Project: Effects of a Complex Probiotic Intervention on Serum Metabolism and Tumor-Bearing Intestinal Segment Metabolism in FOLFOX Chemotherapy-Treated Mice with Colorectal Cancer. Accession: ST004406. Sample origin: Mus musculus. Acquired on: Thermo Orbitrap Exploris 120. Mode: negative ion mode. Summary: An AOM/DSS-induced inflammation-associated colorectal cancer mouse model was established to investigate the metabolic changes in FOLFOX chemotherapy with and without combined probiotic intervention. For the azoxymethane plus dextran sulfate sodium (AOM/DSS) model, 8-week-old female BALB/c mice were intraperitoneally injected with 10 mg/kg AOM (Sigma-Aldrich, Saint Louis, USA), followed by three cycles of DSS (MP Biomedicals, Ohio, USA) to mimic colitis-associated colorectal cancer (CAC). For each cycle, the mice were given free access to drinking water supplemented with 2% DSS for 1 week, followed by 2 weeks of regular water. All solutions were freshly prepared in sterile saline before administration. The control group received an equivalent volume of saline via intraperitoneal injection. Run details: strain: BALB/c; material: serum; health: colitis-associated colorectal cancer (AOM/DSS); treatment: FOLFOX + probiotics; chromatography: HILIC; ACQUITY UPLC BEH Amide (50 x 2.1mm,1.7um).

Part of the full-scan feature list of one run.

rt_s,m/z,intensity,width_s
41,1008.623,4.4e5,3
41,461.310,4.3e5,6
41,162.055,3.7e5,7
41,1010.637,3.6e5,3
41,401.082,3.4e5,3
41,115.003,3.3e5,10
41,281.050,3.2e5,6
41,250.111,3.1e5,4
41,1036.656,3.0e5,3
41,856.567,2.9e5,5
41,140.986,2.6e5,9
41,355.087,2.4e5,7
41,859.529,2.2e5,13
41,912.592,1.9e5,5
41,963.633,1.8e5,5
41,405.113,1.7e5,3
41,116.043,1.7e5,5
42,363.072,7.6e5,19
42,309.069,7.1e5,3
42,387.176,6.8e5,3
42,147.029,6.3e5,8
42,1032.626,5.4e5,3
42,102.019,5.1e5,14
42,946.567,5.0e5,8
42,337.149,4.0e5,7
42,229.144,2.6e5,4
42,228.027,2.5e5,9
42,521.249,2.3e5,5
42,411.321,2.3e5,6
42,806.576,1.6e5,8
42,116.928,1.2e6,33
42,187.133,8.0e5,7
42,409.306,4.5e5,8
42,325.043,2.6e5,3
42,365.010,2.5e5,3
42,367.284,2.1e5,3
42,922.576,1.7e5,3
43,225.112,1.6e6,6
43,172.957,1.4e6,8
43,447.204,7.6e5,8
43,232.924,7.6e5,5
43,297.065,7.2e5,4
43,191.072,6.9e5,3
43,151.061,6.3e5,4
43,190.035,5.9e5,16
43,866.546,4.9e5,3
43,255.159,4.9e5,8
43,91.040,4.0e5,3
43,97.040,3.6e5,34
43,206.012,3.2e5,33
43,535.303,2.7e5,8
43,439.232,2.1e5,5
43,95.980,2.1e5,5
43,196.994,2.0e5,9
43,763.555,1.7e5,4
44,511.303,7.7e5,16
44,778.536,3.6e5,9
44,751.440,2.4e5,14
44,309.118,2.0e5,6
44,753.457,1.6e5,5
44,337.235,1.5e5,10
44,140.010,7.7e5,4
44,180.033,4.3e5,10
44,97.004,1.9e5,3
44,172.036,1.9e5,3
44,135.045,1.5e5,8
45,315.082,1.4e6,4
45,249.062,5.2e5,5
45,895.578,3.6e5,11
45,407.290,2.3e5,5
45,954.610,1.3e5,3
45,211.133,1.2e5,4
46,261.052,9.7e5,4
46,926.567,2.1e5,9
46,350.108,1.5e5,5
46,850.598,1.5e5,10
46,942.541,1.5e5,7
46,297.242,1.4e5,23
46,417.320,1.2e5,24
46,165.040,8.3e4,3
46,896.598,1.0e6,10
46,483.271,6.1e5,19
46,871.579,5.6e5,11
46,789.573,4.0e5,10
46,127.001,3.6e5,9
46,383.290,2.3e5,10
46,133.050,2.1e5,10
46,794.535,1.8e5,7
46,267.071,1.7e5,21
46,858.580,1.6e5,8
46,835.585,1.6e5,9
46,887.555,1.3e5,23
46,94.065,1.2e5,9
47,868.563,9.2e5,10
47,278.051,6.7e5,9
47,920.598,6.5e5,11
47,236.004,3.3e5,17
47,226.011,3.2e5,15
47,591.352,3.0e5,16
47,240.035,3.0e5,27
47,982.596,2.5e5,8
47,377.195,1.9e5,15
47,137.010,1.7e5,17
47,944.558,1.3e5,5
47,907.534,8.7e4,5
48,892.567,1.4e6,9
48,261.024,2.8e5,10
48,93.841,2.1e5,9
48,752.444,1.5e5,7
48,241.068,1.3e5,5
48,929.542,1.3e5,5
48,927.567,1.2e5,8
48,945.517,1.2e5,5
48,920.501,1.2e5,6
48,803.484,8.3e4,7
48,956.577,2.9e5,5
48,954.559,2.5e5,5
48,898.613,2.0e5,7
48,137.035,2.0e5,4
48,790.577,1.6e5,9
48,998.568,1.3e5,7
48,974.563,1.2e5,6
48,96.956,1.1e5,7
48,432.222,9.9e4,5
49,870.574,6.2e5,9
49,253.030,4.4e5,12
49,218.045,3.3e5,12
49,970.536,2.0e5,6
49,904.525,1.6e5,6
49,162.939,1.4e5,9
49,211.097,1.4e5,4
49,124.971,1.0e5,5
50,341.269,8.9e5,3
50,369.227,8.2e5,6
50,280.066,6.1e5,9
50,195.087,4.6e5,6
50,239.092,3.4e5,5
50,293.050,2.0e5,11
50,367.211,1.9e5,7
50,922.611,1.5e5,7
50,359.187,1.4e5,4
50,157.050,1.3e5,6
50,363.250,1.2e5,4
50,831.500,1.2e5,12
50,165.019,1.1e5,7
50,619.281,9.6e4,9
50,179.037,9.4e4,7
50,287.015,8.8e4,3
50,93.034,8.1e4,3
50,221.081,7.0e4,3
50,169.011,1.4e6,15
50,146.965,1.1e6,9
50,321.136,6.1e5,4
50,339.253,6.0e5,2
50,353.232,5.9e5,7
50,244.997,5.2e5,14
50,135.066,3.1e5,5
50,187.960,2.1e5,9
50,307.004,1.6e5,6
50,918.583,1.1e5,7
50,778.499,1.0e5,6
50,322.977,9.8e4,3
50,251.014,8.4e4,7
51,212.980,9.4e5,8
51,331.190,6.8e5,3
51,171.986,5.0e5,9
51,200.128,5.0e5,17
51,143.071,3.5e5,3
51,255.046,3.3e5,25
51,170.996,1.8e5,9
51,300.987,1.5e5,5
51,155.020,1.3e5,20
51,364.092,1.3e5,10
51,144.967,1.1e5,5
51,364.076,1.0e5,11
51,948.581,9.5e4,15
51,146.024,7.5e4,4
52,228.160,1.0e6,2
52,87.005,7.1e5,5
52,375.180,5.5e5,17
52,399.183,4.0e5,4
52,299.185,4.0e5,4
52,365.088,3.6e5,13
52,329.232,3.3e5,5
52,272.992,2.9e5,8
52,174.055,2.7e5,3
52,319.121,2.3e5,3
52,899.680,2.0e5,9
52,86.987,1.5e5,9
52,229.019,1.1e5,9
52,145.086,1.1e5,5
52,254.014,6.4e5,21
52,876.621,1.6e5,9
52,314.063,1.1e5,19
53,173.118,1.5e6,3
53,257.077,3.9e5,5
53,259.190,2.9e5,3
53,433.000,2.2e5,3
53,417.025,2.1e5,7
53,345.093,1.7e5,3
